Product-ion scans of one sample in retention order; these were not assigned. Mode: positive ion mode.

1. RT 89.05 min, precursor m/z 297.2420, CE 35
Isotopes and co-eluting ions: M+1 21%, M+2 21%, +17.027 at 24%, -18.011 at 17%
279.235 999
239.096 147
225.110 113
197.144 88
182.966 52
251.091 52
261.223 49
227.268 45
213.134 39

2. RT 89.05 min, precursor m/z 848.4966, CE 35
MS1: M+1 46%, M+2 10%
831.234 999
830.148 181
812.655 177
730.489 129
727.186 86
373.221 77
811.817 71
689.503 65
810.879 50
441.422 38
549.216 38
417.018 35
749.895 35
742.896 34

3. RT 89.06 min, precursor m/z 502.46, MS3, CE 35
443.286 999
444.377 791
290.502 34
165.992 31

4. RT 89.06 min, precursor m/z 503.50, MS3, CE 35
444.283 999
443.356 121
308.255 48
162.870 48

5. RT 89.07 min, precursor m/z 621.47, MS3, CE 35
353.382 999
521.493 662
463.435 513
409.323 500
507.521 170
603.827 165
603.224 145
464.475 141
410.332 118
503.437 115
335.417 98
291.063 81
354.079 60
235.457 58

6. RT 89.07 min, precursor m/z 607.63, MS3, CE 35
409.398 999
449.238 672
507.332 508
353.241 390
410.377 154
589.371 92
508.484 85
352.149 46

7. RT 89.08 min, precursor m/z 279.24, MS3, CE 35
261.356 999
221.235 879
243.211 416
251.360 402
169.058 351
140.681 259
197.282 254
144.879 238
203.235 217
149.184 212
175.303 203
219.291 168
135.008 135
187.084 130

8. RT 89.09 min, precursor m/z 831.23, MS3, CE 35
727.127 999
476.776 371

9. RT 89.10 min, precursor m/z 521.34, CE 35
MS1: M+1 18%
503.406 999
502.423 421
184.007 148
185.033 35

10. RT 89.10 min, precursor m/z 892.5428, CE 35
875.296 999
771.214 198
373.229 108
417.247 76
353.049 66
831.348 47
769.309 44
311.170 39
308.880 34

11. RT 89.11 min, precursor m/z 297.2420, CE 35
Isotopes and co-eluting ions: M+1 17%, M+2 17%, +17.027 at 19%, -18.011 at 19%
279.273 999
239.202 224
211.208 86
197.139 85
199.147 83
261.154 52
225.278 50
183.167 33
185.149 30

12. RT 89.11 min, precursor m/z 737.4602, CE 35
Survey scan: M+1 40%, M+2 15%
719.385 999
636.381 670
591.686 386
624.534 379
415.344 352
577.522 272
351.107 252
582.637 250
700.442 240
611.605 186
684.227 173
451.206 173
619.391 158
334.328 154

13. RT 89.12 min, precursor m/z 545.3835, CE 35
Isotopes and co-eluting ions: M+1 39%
527.536 999
453.374 212
277.307 180
471.430 154
496.250 74
509.539 73
489.589 72
355.394 69
435.408 68
429.392 55
269.149 43
473.289 38
251.144 38
289.307 35

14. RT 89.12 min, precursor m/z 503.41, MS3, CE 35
444.389 999
443.571 314
278.363 47
164.047 32
178.230 30

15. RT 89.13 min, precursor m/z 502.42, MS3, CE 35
443.319 999
444.383 441
162.895 36

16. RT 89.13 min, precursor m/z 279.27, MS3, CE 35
261.268 999
221.157 370
183.072 327
237.356 251
169.076 180
243.244 169
122.962 118
135.074 113
251.584 99
202.918 82
164.872 67
96.725 67
151.189 58
108.985 55

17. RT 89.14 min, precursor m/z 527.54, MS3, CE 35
471.414 999
435.510 532
473.373 254
455.556 175
301.597 132
287.604 132
453.773 125
445.490 101
294.938 99
509.391 90
407.651 80
341.361 73

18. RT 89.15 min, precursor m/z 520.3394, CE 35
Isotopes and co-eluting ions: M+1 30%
503.475 999
502.421 303
184.051 236

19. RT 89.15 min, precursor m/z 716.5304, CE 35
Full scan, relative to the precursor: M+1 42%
699.924 999
698.859 601
631.572 197
701.901 180
505.409 146
700.944 145
559.776 141
423.437 134
187.197 130
410.424 104
617.587 99
596.163 95
452.539 94
661.358 90

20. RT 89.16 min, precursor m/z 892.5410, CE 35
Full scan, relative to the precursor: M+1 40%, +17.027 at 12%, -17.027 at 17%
875.321 999
771.240 570
373.087 362
252.873 305
874.715 295
353.040 266
719.503 181
562.451 168
603.831 167
787.583 163
563.336 158
813.118 158
699.195 149
310.682 138

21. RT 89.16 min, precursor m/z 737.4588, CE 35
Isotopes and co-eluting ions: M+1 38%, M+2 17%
719.761 999
637.950 816
581.711 694
707.670 641
596.532 555
353.250 484
537.885 465
701.436 429
720.582 427
423.479 391
693.424 337
625.655 310
623.298 236
351.086 231

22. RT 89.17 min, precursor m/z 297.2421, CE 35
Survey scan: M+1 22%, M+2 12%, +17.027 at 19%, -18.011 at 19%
279.205 999
239.097 124
210.972 122
213.212 58
182.929 51
221.262 50
243.150 43
225.175 43
261.234 39
237.212 34
227.215 30

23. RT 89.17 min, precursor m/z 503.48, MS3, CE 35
444.367 999
443.472 262
383.539 63
163.813 57
485.630 47

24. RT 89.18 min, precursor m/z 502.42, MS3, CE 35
443.303 999
444.305 412

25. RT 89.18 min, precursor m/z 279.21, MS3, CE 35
261.285 999
203.212 366
182.928 293
243.130 275
237.153 274
221.208 262
109.126 216
233.142 209
121.109 139
168.978 137
92.967 124
151.167 99
201.262 96
160.986 71

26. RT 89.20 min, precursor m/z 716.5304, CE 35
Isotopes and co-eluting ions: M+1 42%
699.602 999
545.432 510
405.408 442
698.599 333
653.321 315
658.071 303
700.393 271
701.077 187
658.792 170
503.182 159
505.700 152
596.758 144
619.812 83
425.257 69

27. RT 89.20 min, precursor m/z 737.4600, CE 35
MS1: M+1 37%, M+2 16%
521.343 999
635.741 786
609.194 513
673.869 449
430.377 386
297.022 378
624.396 374

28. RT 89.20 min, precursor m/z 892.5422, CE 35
875.329 999
771.262 195
373.292 110
563.377 101
354.891 84
399.253 76
762.398 70
417.169 57
397.081 45
831.390 42
743.530 37
549.424 36
769.554 36
529.250 36

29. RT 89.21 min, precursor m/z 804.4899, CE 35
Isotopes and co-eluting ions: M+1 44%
787.325 999
683.265 101
785.736 68
373.078 64
655.435 54
308.731 46
768.760 44
772.489 40
265.042 36
536.125 34
243.113 32
511.562 31

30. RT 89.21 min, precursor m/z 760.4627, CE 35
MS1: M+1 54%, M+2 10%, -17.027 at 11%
743.200 999
699.277 90
639.485 75
656.803 42
373.154 40
655.078 38

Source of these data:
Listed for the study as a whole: food metagenome, blank sample
Acquired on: LTQ-FT (Thermo Fisher Scientific)
Sample: organism: food metagenome; food: Tofu
Dataset: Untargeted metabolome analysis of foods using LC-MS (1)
